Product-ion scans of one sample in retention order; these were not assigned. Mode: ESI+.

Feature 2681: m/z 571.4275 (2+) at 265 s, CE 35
[122.5826; 148 | 126.4688; 118 | 133.0852; 1000 | 134.8540; 126 | 158.7492; 183 | 173.4578; 997 | 175.4561; 166 | 177.1113; 505 | 179.8259; 165 | 221.1394; 180 | 236.2290; 162 | 236.3703; 189 | 393.1357; 194 | 431.2236; 189 | 613.0906; 199 | 1034.6326; 220 | 1085.8890; 239]

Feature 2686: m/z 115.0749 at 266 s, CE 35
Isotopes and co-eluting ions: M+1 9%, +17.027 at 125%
[54.9130; 56 | 55.0539; 953 | 70.0647; 1000 | 73.0644; 636 | 115.0748; 119]

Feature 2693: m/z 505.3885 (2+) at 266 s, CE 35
[100.0865; 137 | 102.2640; 112 | 104.2544; 97 | 105.7940; 107 | 110.8241; 126 | 133.0853; 1000 | 144.6736; 144 | 147.5774; 161 | 155.0987; 148 | 156.7932; 172 | 162.0020; 149 | 169.6793; 148 | 170.3889; 149 | 173.4618; 627 | 177.1113; 449 | 199.1250; 206 | 204.1236; 149 | 221.1367; 280 | 352.7561; 174 | 353.2154; 209 | 362.2225; 438 | 419.0576; 178 | 427.0062; 176 | 524.3115; 172 | 671.3441; 240]

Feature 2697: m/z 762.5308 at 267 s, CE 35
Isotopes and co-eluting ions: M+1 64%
[100.0864; 1000 | 102.0193; 26 | 103.8587; 24 | 105.1045; 25 | 157.9984; 35 | 172.8357; 38 | 184.1309; 41 | 206.9455; 40 | 290.1974; 39 | 390.1284; 43 | 424.0893; 42 | 682.5771; 51]

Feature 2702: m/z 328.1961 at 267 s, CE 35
[70.0647; 423 | 89.0593; 562 | 93.0361; 1000 | 98.9838; 594 | 116.0521; 549 | 116.8368; 308 | 117.0725; 594 | 170.8520; 407 | 304.2294; 344]

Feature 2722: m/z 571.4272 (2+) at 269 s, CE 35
[107.6618; 98 | 111.8391; 100 | 113.7444; 94 | 133.0852; 929 | 134.0889; 154 | 135.6021; 128 | 143.0195; 115 | 162.2058; 132 | 173.4588; 1000 | 177.1115; 399 | 221.6396; 147 | 240.2343; 139 | 380.7061; 163 | 563.4144; 187 | 697.4413; 172]

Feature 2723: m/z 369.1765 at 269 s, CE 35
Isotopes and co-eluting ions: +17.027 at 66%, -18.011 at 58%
[70.0648; 1000 | 93.8949; 288 | 127.0860; 443 | 131.8369; 387 | 179.8948; 330 | 199.0709; 874 | 205.1894; 322 | 231.1136; 388 | 237.2709; 391 | 242.1132; 633 | 270.1065; 481 | 278.2172; 345]

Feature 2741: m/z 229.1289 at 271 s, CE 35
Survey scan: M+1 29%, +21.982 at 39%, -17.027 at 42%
[53.0383; 151 | 60.0553; 96 | 66.0061; 65 | 70.0648; 1000 | 81.0331; 285 | 98.0594; 52 | 102.8760; 74 | 104.9827; 55 | 110.0595; 124 | 113.0704; 688 | 139.0861; 153 | 141.0653; 529 | 141.1016; 68 | 164.0770; 59 | 170.0805; 239 | 170.9711; 56 | 186.1234; 73 | 212.1025; 74]

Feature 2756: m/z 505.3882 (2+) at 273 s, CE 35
[113.9649; 111 | 120.0298; 111 | 128.3184; 112 | 131.5056; 123 | 133.0853; 766 | 152.7584; 126 | 155.8345; 118 | 173.4485; 159 | 173.4608; 1000 | 173.4727; 135 | 177.1113; 504 | 180.7593; 139 | 199.1246; 176 | 243.6525; 153 | 255.0782; 168 | 316.7921; 152 | 328.8492; 164 | 360.9571; 199 | 362.2230; 183 | 418.3354; 168 | 547.3320; 266 | 616.8231; 162 | 753.7570; 182 | 976.6400; 194]

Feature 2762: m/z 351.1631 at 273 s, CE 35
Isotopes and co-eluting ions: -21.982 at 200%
[126.9343; 37 | 206.8835; 42 | 271.1718; 49 | 293.1204; 44 | 348.7326; 42 | 351.1631; 1000]

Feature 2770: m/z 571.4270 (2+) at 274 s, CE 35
[117.0903; 167 | 119.6879; 107 | 120.5794; 93 | 121.0970; 94 | 133.0852; 1000 | 134.0887; 126 | 157.7799; 125 | 173.4557; 165 | 173.4630; 290 | 177.1116; 476 | 194.1269; 133 | 198.7198; 138 | 199.1250; 181 | 221.1372; 194 | 267.7414; 150 | 529.5638; 166 | 563.9179; 207 | 633.8285; 177 | 726.6078; 180 | 1096.9288; 177]

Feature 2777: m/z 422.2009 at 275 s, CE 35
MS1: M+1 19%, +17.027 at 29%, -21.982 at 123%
[70.0649; 59 | 78.9169; 43 | 88.0753; 73 | 101.0000; 41 | 164.8459; 40 | 174.2230; 44 | 233.2746; 52 | 352.8785; 49 | 353.8317; 50 | 422.2007; 1000]

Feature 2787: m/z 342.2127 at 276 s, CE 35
[70.0647; 834 | 87.0436; 332 | 93.9168; 309 | 98.0596; 1000 | 126.0543; 546 | 150.1342; 357 | 169.0967; 916 | 183.1491; 301 | 197.0915; 779 | 228.8392; 321 | 254.1134; 573 | 281.1633; 284]

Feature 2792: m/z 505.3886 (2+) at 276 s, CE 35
[100.9421; 67 | 105.1105; 77 | 110.7724; 81 | 114.7076; 80 | 118.2231; 77 | 120.7579; 74 | 121.3174; 93 | 132.0423; 101 | 133.0853; 767 | 134.6290; 88 | 148.0649; 113 | 168.1871; 104 | 172.1057; 98 | 173.4581; 1000 | 177.1115; 308 | 199.1241; 234 | 219.0231; 129 | 221.1375; 220 | 229.2353; 121 | 289.7835; 123 | 292.5900; 122 | 301.9408; 121 | 342.7419; 133 | 347.3976; 133 | 362.2215; 442 | 401.6484; 136 | 503.3070; 156]

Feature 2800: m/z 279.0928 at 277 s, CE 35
[70.0649; 1000 | 71.9773; 495 | 148.0275; 556 | 154.8075; 532]

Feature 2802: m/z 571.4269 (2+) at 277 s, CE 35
[109.6503; 99 | 116.0656; 107 | 116.7029; 95 | 120.9570; 90 | 121.5690; 89 | 122.8191; 93 | 126.7616; 94 | 128.0251; 106 | 130.8135; 119 | 132.3342; 105 | 132.7168; 100 | 133.0853; 521 | 134.6247; 100 | 134.9355; 99 | 134.9709; 104 | 142.4263; 99 | 144.8653; 122 | 154.9328; 117 | 160.7125; 136 | 162.1514; 109 | 172.9471; 128 | 173.4558; 1000 | 173.4655; 718 | 178.1142; 147 | 188.5842; 125 | 221.9944; 141 | 343.2677; 132 | 404.4947; 152 | 905.6927; 179]

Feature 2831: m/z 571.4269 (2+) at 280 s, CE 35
[133.0853; 927 | 137.9761; 118 | 144.3893; 122 | 145.5989; 100 | 155.9230; 125 | 164.6337; 117 | 170.7596; 116 | 173.4511; 214 | 173.4623; 1000 | 177.1111; 365 | 221.1377; 236 | 225.0803; 133 | 312.4388; 135 | 325.7664; 146 | 333.8880; 176 | 385.3662; 142 | 394.5327; 149 | 428.7606; 203 | 500.5697; 151 | 526.1598; 150 | 563.4196; 174 | 586.3351; 166 | 1138.8280; 155]

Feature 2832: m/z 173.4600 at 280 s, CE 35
[58.0158; 853 | 101.1091; 860 | 113.9530; 757 | 114.0544; 1000 | 125.1175; 790 | 151.0517; 712 | 157.8792; 888 | 163.0584; 867]

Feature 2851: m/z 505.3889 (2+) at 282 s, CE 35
[108.7205; 95 | 119.2737; 110 | 120.0805; 136 | 122.1406; 116 | 122.1560; 130 | 122.8105; 138 | 124.0797; 119 | 129.1736; 131 | 133.0852; 1000 | 147.3317; 156 | 147.3423; 135 | 147.3515; 281 | 147.3619; 226 | 147.3703; 168 | 147.3806; 103 | 149.3906; 135 | 173.4601; 322 | 177.1029; 146 | 177.1112; 443 | 187.3767; 147 | 188.2552; 140 | 221.1374; 419 | 235.5895; 139 | 235.6909; 158 | 283.1732; 228 | 326.7263; 172 | 341.1458; 281 | 362.2219; 325 | 383.2345; 148 | 406.3213; 154 | 455.5312; 173 | 472.1959; 148 | 496.8761; 212 | 503.3038; 299 | 653.1014; 175 | 977.5388; 162]

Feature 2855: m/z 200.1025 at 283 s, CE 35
[57.0696; 755 | 70.0647; 1000 | 71.0854; 404 | 74.0960; 378 | 128.0894; 483 | 144.9085; 354]

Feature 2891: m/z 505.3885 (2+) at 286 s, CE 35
[112.0862; 156 | 118.2573; 118 | 120.6381; 115 | 133.0851; 1000 | 141.5605; 143 | 151.8682; 158 | 156.5919; 142 | 156.5997; 119 | 158.4164; 132 | 160.1702; 133 | 164.4662; 138 | 167.2893; 130 | 173.4581; 895 | 173.5586; 145 | 177.1111; 443 | 195.0761; 286 | 221.1372; 202 | 225.2222; 159 | 284.1234; 185 | 286.4055; 179 | 287.3764; 159 | 308.8565; 154 | 327.6517; 194 | 341.1449; 248 | 344.1503; 140 | 348.1489; 181 | 362.2216; 587 | 366.5703; 188 | 383.2722; 170 | 384.9311; 154 | 480.4943; 186 | 547.3306; 261 | 591.3510; 188 | 614.6410; 175 | 898.8177; 156 | 937.7303; 231]

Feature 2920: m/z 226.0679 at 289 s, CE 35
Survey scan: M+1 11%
[70.0647; 1000 | 70.9722; 59 | 74.9610; 56 | 209.0905; 61 | 226.0678; 966]

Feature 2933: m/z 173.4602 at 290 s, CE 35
[50.4969; 1000 | 72.8282; 991 | 75.3501; 944]

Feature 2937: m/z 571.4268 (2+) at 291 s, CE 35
[112.9000; 67 | 117.0774; 69 | 117.0902; 86 | 133.0853; 676 | 135.8522; 73 | 147.4807; 78 | 155.1715; 77 | 166.2714; 88 | 173.4609; 1000 | 175.1767; 86 | 177.1115; 330 | 181.7363; 86 | 221.1375; 145 | 255.6811; 85 | 282.3229; 99 | 356.3907; 88 | 478.5276; 97 | 886.0345; 121]

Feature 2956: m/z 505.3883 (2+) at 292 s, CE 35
[101.5290; 129 | 103.7503; 108 | 104.0223; 152 | 105.5858; 112 | 117.7123; 137 | 121.7203; 134 | 133.0853; 1000 | 136.9375; 126 | 173.4590; 949 | 177.1112; 623 | 199.1241; 227 | 221.1373; 344 | 265.1630; 207 | 293.1344; 219 | 308.8217; 184 | 325.1566; 182 | 362.2229; 500 | 367.7591; 185 | 428.4288; 215 | 683.1196; 218 | 907.1603; 196 | 946.0665; 232]

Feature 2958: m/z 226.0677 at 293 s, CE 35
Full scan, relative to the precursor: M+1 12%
[70.0647; 593 | 99.1189; 166 | 226.0675; 1000]

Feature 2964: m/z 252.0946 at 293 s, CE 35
[75.9503; 58 | 147.1532; 58 | 150.8503; 60 | 165.0225; 70 | 178.9355; 76 | 205.2514; 72 | 222.0836; 97 | 245.1006; 61 | 252.0943; 1000]

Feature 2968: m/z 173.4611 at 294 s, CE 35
[50.2250; 342 | 51.5287; 375 | 56.2592; 387 | 58.9145; 323 | 64.9315; 371 | 65.6349; 364 | 86.0597; 474 | 90.2773; 369 | 98.7952; 414 | 115.7069; 354 | 119.6431; 331 | 122.6944; 333 | 168.6256; 407 | 173.4626; 1000]

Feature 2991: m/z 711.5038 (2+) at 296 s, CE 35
[133.0853; 567 | 156.9906; 101 | 171.2715; 137 | 173.4556; 1000 | 173.4658; 719 | 177.1112; 457 | 184.1174; 113 | 199.1247; 195 | 213.8183; 134 | 232.2009; 156 | 308.8647; 148 | 1024.8295; 167 | 1377.6235; 157]

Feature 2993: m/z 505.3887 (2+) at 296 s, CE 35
[99.6423; 99 | 99.6983; 86 | 102.3798; 98 | 116.6869; 128 | 118.4037; 105 | 122.1397; 111 | 125.3250; 121 | 133.0853; 1000 | 139.1031; 138 | 148.9295; 138 | 164.6916; 155 | 171.4002; 134 | 173.4619; 277 | 174.0005; 155 | 177.1114; 529 | 221.1373; 191 | 223.4453; 156 | 226.2187; 158 | 234.2117; 168 | 286.9033; 160 | 328.1173; 165 | 362.2221; 388 | 373.2373; 170 | 399.2522; 187 | 493.0892; 182 | 510.0130; 175 | 635.3763; 182]

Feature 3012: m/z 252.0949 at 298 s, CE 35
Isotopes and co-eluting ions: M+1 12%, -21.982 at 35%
[67.9689; 64 | 88.8992; 74 | 98.9679; 69 | 160.1135; 65 | 185.1978; 81 | 198.8954; 64 | 222.0844; 74 | 234.0832; 78 | 252.0947; 1000]

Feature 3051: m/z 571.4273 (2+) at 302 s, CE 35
[113.1813; 131 | 115.2931; 110 | 117.0900; 136 | 123.8668; 139 | 133.0853; 1000 | 134.0886; 200 | 135.0936; 169 | 143.8316; 144 | 146.0931; 172 | 173.4549; 793 | 173.4650; 896 | 177.1114; 617 | 191.7346; 155 | 199.1238; 201 | 199.6267; 253 | 207.6974; 150 | 221.1377; 293 | 239.1487; 150 | 240.5686; 166 | 243.0861; 156 | 318.0765; 181 | 439.7571; 182 | 563.9175; 266 | 626.1907; 182 | 651.1347; 209 | 814.7084; 222 | 922.5316; 225 | 993.7486; 225 | 1135.2513; 210]

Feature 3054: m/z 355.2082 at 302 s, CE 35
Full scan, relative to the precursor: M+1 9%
[70.0647; 1000 | 96.8698; 607 | 115.9865; 723 | 180.1685; 522 | 185.1993; 536 | 192.9758; 566]

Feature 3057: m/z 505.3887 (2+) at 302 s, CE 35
[120.6562; 112 | 123.5290; 127 | 132.9966; 128 | 133.0852; 1000 | 134.7991; 129 | 165.3675; 162 | 173.4561; 813 | 173.4654; 473 | 177.1115; 520 | 182.5804; 155 | 221.1378; 344 | 226.0684; 166 | 231.0214; 144 | 256.0545; 166 | 362.2213; 257 | 362.7221; 252 | 416.2591; 207 | 451.3639; 176 | 503.3082; 223 | 727.3231; 186]

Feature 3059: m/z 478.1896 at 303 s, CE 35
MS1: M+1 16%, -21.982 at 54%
[70.9038; 21 | 157.8392; 22 | 164.0108; 19 | 177.8708; 20 | 280.1257; 53 | 337.1476; 24 | 361.1466; 37 | 478.1894; 1000]

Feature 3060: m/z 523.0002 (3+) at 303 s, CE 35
[133.0852; 1000 | 143.2821; 221 | 146.0925; 223 | 146.2902; 258 | 147.3388; 321 | 147.3485; 283 | 147.3577; 377 | 147.3670; 326 | 147.3755; 301 | 153.6458; 222 | 154.4571; 218 | 154.7197; 202 | 168.6014; 212 | 173.4599; 684 | 177.1117; 494 | 180.2181; 243 | 180.4921; 234 | 187.7966; 247 | 198.0674; 239 | 210.8142; 278 | 300.7358; 245 | 415.5134; 297 | 442.5621; 263 | 447.5295; 285 | 549.8539; 264 | 608.3120; 272 | 721.6186; 321 | 964.7413; 294]

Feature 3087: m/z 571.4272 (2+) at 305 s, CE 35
[133.0852; 835 | 133.1743; 88 | 134.0887; 102 | 147.8633; 95 | 173.4606; 943 | 177.1114; 381 | 178.0312; 113 | 186.3316; 103 | 210.2253; 101 | 217.9199; 132 | 221.1376; 342 | 227.9646; 98 | 257.8767; 114 | 293.0420; 118 | 355.3062; 110 | 378.3114; 117 | 460.5771; 140 | 462.4294; 130 | 479.2178; 125 | 496.2123; 155 | 508.8334; 118 | 514.2253; 1000 | 530.7823; 121 | 872.8622; 127]

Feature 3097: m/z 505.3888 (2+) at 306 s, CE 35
[100.1066; 76 | 100.4919; 64 | 114.9092; 68 | 117.0901; 79 | 124.0084; 84 | 126.1277; 86 | 130.6465; 76 | 133.0853; 580 | 153.4325; 99 | 155.6530; 88 | 164.4356; 94 | 173.4601; 1000 | 177.1113; 319 | 190.8493; 103 | 261.6890; 109 | 362.2215; 226 | 389.0807; 121 | 613.1827; 119]

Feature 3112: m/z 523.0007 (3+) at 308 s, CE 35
[133.0852; 1000 | 138.9016; 212 | 147.3378; 283 | 147.3461; 311 | 147.3557; 588 | 147.3646; 382 | 147.3734; 507 | 148.5869; 199 | 151.4957; 225 | 151.9951; 208 | 173.4561; 250 | 173.4642; 526 | 177.1111; 672 | 197.5392; 263 | 199.6250; 233 | 201.3985; 277 | 203.6000; 246 | 221.1376; 518 | 236.6397; 271 | 330.3198; 260 | 471.8372; 260 | 501.9464; 310 | 675.2516; 308]

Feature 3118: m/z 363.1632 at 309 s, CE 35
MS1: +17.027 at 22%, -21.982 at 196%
[80.9731; 49 | 118.0551; 56 | 188.0582; 50 | 225.9418; 49 | 245.0926; 50 | 250.7243; 50 | 363.1635; 1000]

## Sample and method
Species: Homo sapiens
Acquired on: Obitrap ID-X Tribrid
Decomposition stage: Skeletonised
Method: HILIC, positive ESI, metabolomics
Material: tibial bone
Clinical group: deceased body donor
Time: 834 days post-mortem
Data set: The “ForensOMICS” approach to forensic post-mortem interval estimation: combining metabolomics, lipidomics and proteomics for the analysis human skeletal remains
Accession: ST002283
